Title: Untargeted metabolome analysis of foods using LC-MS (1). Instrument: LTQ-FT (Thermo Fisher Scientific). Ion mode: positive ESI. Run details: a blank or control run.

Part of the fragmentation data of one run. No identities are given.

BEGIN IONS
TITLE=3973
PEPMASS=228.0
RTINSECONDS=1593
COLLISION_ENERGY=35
186.8 100
209.7 5
END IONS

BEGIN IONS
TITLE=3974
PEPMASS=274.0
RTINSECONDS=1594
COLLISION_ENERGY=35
99.9 30
201.8 40
203.1 36
214.4 32
225.1 76
231.4 26
232.9 100
243.0 22
244.0 56
255.7 82
264.4 97
END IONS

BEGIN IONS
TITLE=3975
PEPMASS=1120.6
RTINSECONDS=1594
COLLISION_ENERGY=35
512.1 86
570.4 100
END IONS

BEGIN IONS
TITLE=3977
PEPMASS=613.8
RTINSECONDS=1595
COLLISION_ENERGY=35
555.4 34
577.9 15
595.0 100
END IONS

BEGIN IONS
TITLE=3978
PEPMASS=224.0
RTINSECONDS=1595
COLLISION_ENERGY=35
178.0 5
182.2 9
183.0 100
201.0 5
205.9 7
207.1 59
208.2 8
END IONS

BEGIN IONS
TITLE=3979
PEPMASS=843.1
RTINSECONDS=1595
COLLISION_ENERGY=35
289.3 100
375.4 52
807.6 65
END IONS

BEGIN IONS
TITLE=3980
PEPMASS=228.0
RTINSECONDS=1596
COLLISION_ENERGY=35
186.9 100
210.0 5
END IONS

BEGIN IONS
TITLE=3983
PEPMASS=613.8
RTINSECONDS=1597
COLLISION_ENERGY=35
480.2 11
568.1 31
569.4 14
570.7 21
571.8 50
587.2 100
END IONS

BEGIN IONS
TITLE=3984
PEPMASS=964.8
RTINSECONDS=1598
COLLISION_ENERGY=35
495.3 58
667.5 37
861.2 100
881.0 54
935.3 25
945.2 71
946.6 23
END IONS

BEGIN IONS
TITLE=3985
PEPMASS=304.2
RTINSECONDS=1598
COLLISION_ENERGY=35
104.0 3
169.3 14
198.9 5
255.4 5
258.2 4
259.4 23
262.9 15
263.9 33
276.8 7
280.8 6
286.6 100
287.3 13
END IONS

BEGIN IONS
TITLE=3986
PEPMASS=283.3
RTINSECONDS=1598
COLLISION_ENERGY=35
94.9 5
109.0 4
121.0 4
135.1 19
137.2 7
148.9 5
151.1 6
165.1 11
195.1 3
199.0 4
222.9 8
227.3 4
241.3 15
242.1 21
247.3 85
265.1 100
274.1 4
END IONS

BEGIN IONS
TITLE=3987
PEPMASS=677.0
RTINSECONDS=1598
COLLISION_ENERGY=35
381.5 45
529.3 16
616.8 10
632.4 9
661.2 100
676.7 11
END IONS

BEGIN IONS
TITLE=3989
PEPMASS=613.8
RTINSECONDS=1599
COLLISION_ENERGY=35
352.0 34
465.8 36
565.0 29
594.8 40
596.2 63
606.5 100
END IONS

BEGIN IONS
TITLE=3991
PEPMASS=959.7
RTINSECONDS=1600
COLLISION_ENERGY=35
366.6 38
644.7 25
930.9 100
END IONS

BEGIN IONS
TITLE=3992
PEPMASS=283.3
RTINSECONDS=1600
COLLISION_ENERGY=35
83.0 3
128.9 3
135.0 17
149.1 4
177.1 3
187.3 5
213.5 5
237.1 5
240.6 4
241.4 6
242.1 16
247.2 49
265.3 100
END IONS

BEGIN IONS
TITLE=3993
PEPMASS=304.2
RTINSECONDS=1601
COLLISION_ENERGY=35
250.2 4
258.9 8
263.0 11
268.0 10
276.9 22
281.1 7
283.7 38
286.6 100
294.9 21
END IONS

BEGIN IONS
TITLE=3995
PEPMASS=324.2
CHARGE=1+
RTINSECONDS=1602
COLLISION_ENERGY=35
268.1 100
END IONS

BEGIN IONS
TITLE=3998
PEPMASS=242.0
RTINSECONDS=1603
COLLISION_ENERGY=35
119.9 6
183.2 6
197.9 3
200.9 100
210.2 9
218.4 6
223.8 13
225.0 4
END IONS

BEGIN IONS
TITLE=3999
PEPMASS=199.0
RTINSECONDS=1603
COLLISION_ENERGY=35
68.8 8
72.0 4
73.0 3
80.7 9
85.0 5
87.1 6
87.9 5
93.0 11
95.0 11
97.0 62
97.9 6
99.8 5
107.1 22
108.2 6
109.1 6
110.4 11
111.2 20
112.2 6
114.0 3
122.1 7
128.1 18
136.3 4
139.1 6
157.3 10
158.0 100
163.2 23
170.2 8
171.3 4
180.2 7
181.1 16
182.4 4
END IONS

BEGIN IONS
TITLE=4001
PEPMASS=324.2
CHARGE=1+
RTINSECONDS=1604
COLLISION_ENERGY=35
268.1 100
END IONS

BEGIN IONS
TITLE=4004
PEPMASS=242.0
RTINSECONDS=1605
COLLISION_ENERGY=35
172.0 3
200.9 100
207.3 4
208.9 9
210.0 4
221.2 3
224.0 25
END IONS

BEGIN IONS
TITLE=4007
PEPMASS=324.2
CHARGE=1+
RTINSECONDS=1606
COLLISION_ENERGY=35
212.1 3
268.2 100
END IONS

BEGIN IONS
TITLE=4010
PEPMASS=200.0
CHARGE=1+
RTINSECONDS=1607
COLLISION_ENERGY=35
82.9 6
158.9 100
END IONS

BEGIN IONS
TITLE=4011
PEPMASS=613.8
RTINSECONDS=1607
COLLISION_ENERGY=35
509.3 100
559.6 93
594.6 52
596.7 57
END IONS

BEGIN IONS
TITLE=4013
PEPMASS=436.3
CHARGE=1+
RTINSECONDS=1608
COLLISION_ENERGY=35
211.3 5
391.0 100
END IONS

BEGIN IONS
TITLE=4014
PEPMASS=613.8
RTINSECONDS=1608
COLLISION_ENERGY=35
186.7 51
322.7 100
597.7 46
END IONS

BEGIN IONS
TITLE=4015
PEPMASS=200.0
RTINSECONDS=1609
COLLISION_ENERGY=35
158.9 100
END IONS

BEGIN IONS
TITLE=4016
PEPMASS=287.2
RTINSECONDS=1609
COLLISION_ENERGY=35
199.1 41
217.3 36
231.1 49
251.2 34
269.3 100
272.5 41
END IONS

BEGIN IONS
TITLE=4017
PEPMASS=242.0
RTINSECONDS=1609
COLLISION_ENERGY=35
185.1 13
198.1 12
199.8 21
200.9 100
206.4 13
214.1 25
232.3 9
END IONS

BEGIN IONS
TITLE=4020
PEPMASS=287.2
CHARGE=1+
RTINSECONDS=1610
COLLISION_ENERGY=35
104.6 17
125.0 16
131.1 24
174.7 39
177.0 20
183.1 33
198.8 83
204.2 22
223.1 45
224.8 30
227.0 12
230.2 52
243.9 30
245.1 16
246.3 68
251.1 17
263.8 17
269.2 100
270.5 41
271.9 30
END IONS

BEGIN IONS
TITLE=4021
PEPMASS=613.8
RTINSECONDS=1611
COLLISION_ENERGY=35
567.9 20
572.5 33
578.1 48
581.7 41
595.8 100
END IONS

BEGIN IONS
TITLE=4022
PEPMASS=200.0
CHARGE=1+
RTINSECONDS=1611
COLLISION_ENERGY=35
92.5 3
95.0 5
158.9 100
183.2 3
END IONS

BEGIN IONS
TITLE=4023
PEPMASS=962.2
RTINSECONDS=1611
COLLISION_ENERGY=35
258.7 11
620.9 21
814.0 100
915.3 46
922.8 10
END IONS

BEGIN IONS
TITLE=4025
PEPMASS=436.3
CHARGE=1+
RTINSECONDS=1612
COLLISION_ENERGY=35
391.2 100
406.9 12
412.8 8
419.2 6
END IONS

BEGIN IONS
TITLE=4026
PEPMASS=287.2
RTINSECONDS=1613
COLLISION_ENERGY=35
157.2 73
160.7 69
245.6 100
246.4 27
255.8 64
END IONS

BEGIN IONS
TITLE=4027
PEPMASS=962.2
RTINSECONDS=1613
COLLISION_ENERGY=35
915.7 34
934.8 79
936.3 100
943.4 34
END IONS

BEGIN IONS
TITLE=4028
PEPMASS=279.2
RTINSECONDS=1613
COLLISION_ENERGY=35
145.0 3
149.0 30
167.0 27
194.9 4
203.8 12
204.9 100
222.7 3
251.0 7
261.2 15
270.1 9
END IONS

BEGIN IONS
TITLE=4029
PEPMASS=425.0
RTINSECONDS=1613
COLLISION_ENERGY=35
156.8 86
213.1 55
279.3 53
281.2 93
289.3 30
325.4 73
327.1 53
329.0 47
338.3 51
368.1 30
370.8 22
379.1 30
383.9 100
389.1 78
407.0 65
END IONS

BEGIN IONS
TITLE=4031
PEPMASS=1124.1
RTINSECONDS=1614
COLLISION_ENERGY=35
634.8 100
1108.9 26
END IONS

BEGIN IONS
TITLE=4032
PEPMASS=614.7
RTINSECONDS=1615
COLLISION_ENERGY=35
157.8 100
END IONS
